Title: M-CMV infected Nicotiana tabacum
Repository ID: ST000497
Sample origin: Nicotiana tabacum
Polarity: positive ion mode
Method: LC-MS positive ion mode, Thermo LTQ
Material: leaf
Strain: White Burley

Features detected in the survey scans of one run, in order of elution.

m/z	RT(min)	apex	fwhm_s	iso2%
518.3	4.65	1.6e4	9	-
130.1	4.65	1.5e4	10	-
387.5	4.65	1.5e4	3	-
327.3	4.65	1.4e4	3	-
658.5	4.65	1.4e4	5	-
379.4	4.65	1.3e4	7	-
261.2	4.66	5.0e4	2	-
697.7	4.66	4.9e4	2	23
693.5	4.66	3.3e4	3	-
118.1	4.66	3.1e4	20	-
645.2	4.66	2.3e4	4	-
538.1	4.66	1.6e4	2	-
320.3	4.66	1.5e4	5	-
501.6	4.66	5.4e4	2	-
255.3	4.66	3.8e4	4	-
335.2	4.66	2.2e4	3	-
192.1	4.66	2.1e4	14	-
580.4	4.66	1.6e4	3	-
818.5	4.66	1.4e4	3	-
330.2	4.67	6.8e4	2	-
315.3	4.67	6.1e4	2	-
269.2	4.67	4.4e4	3	-
337.3	4.67	3.9e4	2	-
426.3	4.67	3.8e4	2	-
316.3	4.67	2.8e4	3	-
329.4	4.67	1.9e4	5	-
270.3	4.67	1.7e4	6	-
267.2	4.67	1.7e4	3	-
338.3	4.67	1.7e4	3	-
791.5	4.67	1.7e4	4	-
809.3	4.67	1.6e4	5	-
523.1	4.67	1.6e4	3	-
766.0	4.68	3.1e4	2	-
358.2	4.68	2.0e4	4	-
510.2	4.69	1.8e4	4	-
631.3	4.69	1.5e4	2	-
375.5	4.69	1.3e4	4	-
677.4	4.69	1.3e4	4	-
471.4	4.70	5.8e4	2	-
195.1	4.70	5.5e4	5	-
94.3	4.70	3.8e4	7	-
441.4	4.70	3.3e4	2	-
363.4	4.70	2.7e4	3	-
189.1	4.70	2.5e4	14	-
695.6	4.70	2.4e4	2	-
690.4	4.70	2.0e4	4	-
734.4	4.70	1.9e4	6	-
157.1	4.70	1.9e4	12	-
465.5	4.70	1.9e4	4	-
740.6	4.70	1.5e4	3	-
323.3	4.70	1.4e4	7	-
411.5	4.70	1.4e4	3	-
390.5	4.70	4.4e4	3	-
124.0	4.70	4.2e4	27	-
733.9	4.70	2.7e4	6	-
174.1	4.70	2.7e4	4	-
191.1	4.70	1.7e4	29	-
904.3	4.70	1.4e4	3	-
479.4	4.71	6.1e4	2	-
389.4	4.71	5.9e4	2	-
474.3	4.71	3.7e4	3	-
523.4	4.71	2.9e4	4	-
794.4	4.71	1.9e4	5	-
665.4	4.71	1.7e4	7	-
722.2	4.71	1.6e4	4	-
741.7	4.71	1.5e4	2	-
739.6	4.71	1.3e4	6	-
388.2	4.71	1.3e4	4	-
474.0	4.72	3.4e4	3	-
669.5	4.72	1.5e4	3	-
339.2	4.73	4.2e4	3	-
245.2	4.73	2.0e4	2	-
234.1	4.73	5.7e4	4	-
476.3	4.73	2.3e4	2	-
317.3	4.73	1.8e4	2	-
906.4	4.73	1.5e4	10	-
501.6	4.74	6.5e4	4	-
105.2	4.74	3.9e4	8	-
545.5	4.74	2.5e4	6	-
506.5	4.74	2.1e4	5	-
370.2	4.74	1.9e4	5	-
793.9	4.74	1.4e4	8	-
588.4	4.75	3.2e4	2	-
587.6	4.75	1.9e4	5	-
540.1	4.75	1.8e4	5	-
837.0	4.76	1.8e4	2	-
253.0	4.76	2.3e4	2	-
908.7	4.76	1.9e4	4	-
419.0	4.76	1.9e4	2	-
243.2	4.76	1.4e4	3	-
418.5	4.76	1.4e4	9	-
498.5	4.76	1.4e4	5	-
569.5	4.76	1.3e4	6	-
213.1	4.77	3.6e4	2	-
145.1	4.77	2.0e4	27	-
820.5	4.77	1.9e4	2	-
821.4	4.77	1.9e4	2	-
882.7	4.77	1.9e4	2	-
300.3	4.77	1.7e4	9	-
477.3	4.77	1.6e4	4	-
930.8	4.77	1.5e4	4	-
479.4	4.78	5.7e4	3	-
263.3	4.78	3.6e4	2	-
473.6	4.78	2.6e4	2	-
567.5	4.78	2.4e4	2	-
474.4	4.79	3.3e4	3	-
686.4	4.79	3.1e4	3	-
303.4	4.79	2.1e4	11	-
525.5	4.79	1.8e4	12	-
472.4	4.79	1.4e4	3	-
285.1	4.79	1.4e4	3	-
427.4	4.79	7.0e4	2	9
422.3	4.79	6.6e4	2	-
822.7	4.79	3.1e4	5	-
691.7	4.79	3.0e4	4	-
421.6	4.79	2.5e4	2	-
386.2	4.79	2.1e4	5	-
518.6	4.79	1.7e4	5	-
880.3	4.79	1.6e4	7	-
811.9	4.79	1.4e4	4	-
877.6	4.79	1.3e4	5	-
685.6	4.80	2.5e4	3	-
529.5	4.80	1.6e4	4	-
873.5	4.81	4.0e4	2	-
545.6	4.81	1.8e4	3	-
105.2	4.81	5.2e4	5	-
362.3	4.81	1.9e4	4	-
975.7	4.81	1.6e4	3	-
825.6	4.81	1.4e4	3	-
673.4	4.82	6.8e4	2	-
293.2	4.82	4.8e4	3	-
393.2	4.82	2.6e4	2	-
628.6	4.82	2.2e4	2	-
385.2	4.82	2.1e4	2	-
527.5	4.82	2.0e4	8	-
723.5	4.82	1.9e4	3	-
980.9	4.82	1.8e4	6	-
629.6	4.82	1.6e4	3	-
367.4	4.82	1.4e4	3	-
441.5	4.82	1.3e4	3	-
672.6	4.83	4.4e4	1	-
373.3	4.83	3.3e4	2	-
220.1	4.83	3.2e4	3	-
404.2	4.83	2.0e4	3	-
594.5	4.83	1.9e4	5	-
689.0	4.83	1.8e4	3	-
385.5	4.83	1.8e4	7	-
656.4	4.83	1.8e4	3	-
886.9	4.83	1.5e4	3	-
242.2	4.83	1.4e4	6	-
500.4	4.84	2.4e4	3	-
504.3	4.84	1.9e4	4	-
926.5	4.84	1.7e4	3	-
891.8	4.84	1.5e4	4	-
818.6	4.84	1.5e4	4	-
505.5	4.84	3.0e4	3	-
114.0	4.84	2.4e4	29	-
669.0	4.84	2.1e4	5	-
904.2	4.84	1.8e4	6	-
905.4	4.84	1.7e4	5	-
852.0	4.84	1.7e4	3	-
489.3	4.84	1.4e4	9	-
818.5	4.84	1.3e4	15	-
240.2	4.85	6.5e4	2	-
230.3	4.85	5.6e4	2	-
272.2	4.85	3.3e4	2	-
879.9	4.85	2.8e4	4	-
461.4	4.85	2.1e4	2	-
543.6	4.85	1.7e4	7	-
792.4	4.85	1.4e4	6	-
491.3	4.85	1.3e4	9	-
235.1	4.86	3.8e4	3	-
805.7	4.86	2.9e4	4	-
241.2	4.86	2.1e4	3	-
510.3	4.86	1.8e4	6	-
531.6	4.86	1.5e4	8	-
588.2	4.86	2.4e4	4	-
290.4	4.86	2.2e4	3	-
593.5	4.86	2.1e4	10	-
877.0	4.86	1.6e4	4	-
187.1	4.87	4.0e4	7	-
363.4	4.87	2.5e4	3	-
540.8	4.88	4.0e4	1	-
509.2	4.88	3.8e4	3	-
342.2	4.88	2.0e4	3	-
449.6	4.88	1.7e4	2	-
728.4	4.88	1.5e4	2	-
250.3	4.89	4.9e4	3	-
691.4	4.89	2.6e4	3	-
299.3	4.89	2.4e4	2	-
251.3	4.89	1.8e4	2	-
441.3	4.89	1.6e4	2	-
832.6	4.89	1.6e4	6	-
540.3	4.89	1.5e4	5	-
139.1	4.89	1.4e4	4	-
907.3	4.89	1.4e4	3	-
516.1	4.89	1.3e4	2	-
162.1	4.89	1.8e4	3	-
791.6	4.89	1.7e4	4	-
941.7	4.89	1.5e4	3	-
